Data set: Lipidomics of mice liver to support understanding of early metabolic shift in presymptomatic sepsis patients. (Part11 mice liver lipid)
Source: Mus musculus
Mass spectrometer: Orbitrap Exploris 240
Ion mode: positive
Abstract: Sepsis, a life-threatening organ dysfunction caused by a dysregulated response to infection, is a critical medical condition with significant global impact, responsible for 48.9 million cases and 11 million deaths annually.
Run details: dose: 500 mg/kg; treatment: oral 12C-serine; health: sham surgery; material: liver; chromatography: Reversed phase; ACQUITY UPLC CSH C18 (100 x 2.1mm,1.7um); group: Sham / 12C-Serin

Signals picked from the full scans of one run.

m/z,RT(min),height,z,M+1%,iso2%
503.887,4.40,6.4e5,2,63,-
745.153,4.40,4.6e5,1,59,61
802.538,4.40,2.7e5,1,33,-
667.176,4.41,2.7e6,1,65,50
758.276,4.41,9.1e5,1,73,53
707.169,4.41,6.3e5,1,63,-
725.141,4.41,3.3e5,-,-,-
780.191,4.42,6.8e5,1,74,50
788.543,4.42,3.3e5,1,36,-
355.070,4.45,1.1e6,1,24,17
535.170,4.45,7.4e5,1,50,34
972.164,4.46,1.6e6,1,75,72
239.095,4.46,7.4e5,-,-,-
221.084,4.46,6.7e5,-,-,-
223.067,4.46,2.7e5,-,-,-
580.228,4.47,2.1e6,1,50,35
1028.227,4.47,3.7e5,1,98,83
573.125,4.47,3.4e5,1,53,32
422.399,4.48,6.7e5,1,27,-
431.068,4.48,3.9e5,1,36,-
822.481,4.50,3.7e6,1,51,20
801.552,4.50,3.4e6,1,60,16
829.583,4.50,1.9e6,1,51,18
620.492,4.50,4.5e5,1,50,-
857.615,4.50,3.4e5,1,55,-
843.600,4.51,5.6e5,1,50,-
714.249,4.52,4.9e5,1,69,49
852.554,4.52,4.3e5,-,-,-
376.313,4.53,9.8e5,2,43,-
299.062,4.54,1.5e6,1,22,12
751.619,4.54,1.1e6,1,44,-
613.111,4.54,7.3e5,-,-,-
203.086,4.54,6.2e5,-,-,-
1001.196,4.54,3.5e5,1,67,51
389.397,4.54,3.4e5,-,-,-
1000.195,4.54,3.0e5,-,-,-
202.078,4.56,2.9e6,1,9,-
641.196,4.56,2.8e6,1,67,30
297.082,4.56,9.4e5,1,17,-
654.210,4.56,8.3e5,1,57,30
836.200,4.56,4.8e5,1,80,95
853.557,4.56,2.6e5,-,-,-
633.093,4.57,4.6e5,1,47,35
626.180,4.58,4.1e5,1,43,-
779.213,4.58,3.8e5,3,95,-
554.442,4.59,1.5e6,1,43,-
778.211,4.59,4.6e5,3,163,-
834.274,4.59,2.8e5,-,-,-
809.242,4.60,3.0e5,-,-,-
780.211,4.60,2.9e5,1,50,-
490.232,4.61,4.9e5,1,38,22
743.174,4.62,7.7e5,1,74,61
783.166,4.62,6.3e5,1,71,48
799.140,4.62,3.2e5,1,66,61
806.243,4.63,8.5e5,1,76,60
653.124,4.63,4.0e5,1,66,50
820.259,4.63,2.7e5,1,76,66
582.227,4.69,5.5e5,-,-,-
580.228,4.70,1.7e6,-,-,-
784.227,4.73,3.5e6,-,-,-
761.209,4.73,2.9e6,-,-,-
792.246,4.73,2.9e6,-,-,-
225.043,4.74,3.5e6,-,-,-
281.051,4.74,2.3e6,-,-,-
519.139,4.75,3.5e6,-,-,-
300.061,4.75,3.4e6,-,-,-
817.259,4.75,3.2e6,-,-,-
227.450,4.75,2.4e6,-,-,-
227.022,4.75,2.1e6,-,-,-
301.059,4.75,1.8e6,-,-,-
802.246,4.75,1.6e6,-,-,-
389.112,4.76,3.9e6,-,-,-
285.010,4.76,3.8e6,-,-,-
785.184,4.76,3.2e6,-,-,-
308.026,4.76,2.9e6,-,-,-
822.278,4.77,2.9e6,-,-,-
791.249,4.80,2.1e6,-,-,-
810.261,4.80,1.1e6,-,-,-
778.537,4.82,1.6e6,-,-,-
612.163,4.82,1.3e6,-,-,-
614.163,4.83,5.4e5,-,-,-
703.214,4.84,1.9e6,-,-,-
838.559,4.84,1.2e6,-,-,-
580.228,4.84,8.6e5,-,-,-
913.197,4.84,7.4e5,1,81,-
557.152,4.84,4.7e5,1,56,-
829.557,4.85,9.1e5,-,-,-
573.126,4.85,8.2e5,-,-,-
613.164,4.85,6.4e5,-,-,-
574.127,4.85,5.9e5,-,-,-
282.905,4.85,4.7e5,-,-,-
582.227,4.85,2.7e5,-,-,-
751.619,4.86,9.3e5,1,50,-
376.313,4.86,6.6e5,-,-,-
288.922,4.87,3.7e5,-,-,-
789.198,4.89,5.6e5,-,-,-
350.892,4.90,4.0e5,-,-,-
767.135,4.90,3.5e5,1,57,82
764.107,4.90,2.8e5,-,-,-
745.154,4.92,3.7e6,-,-,-
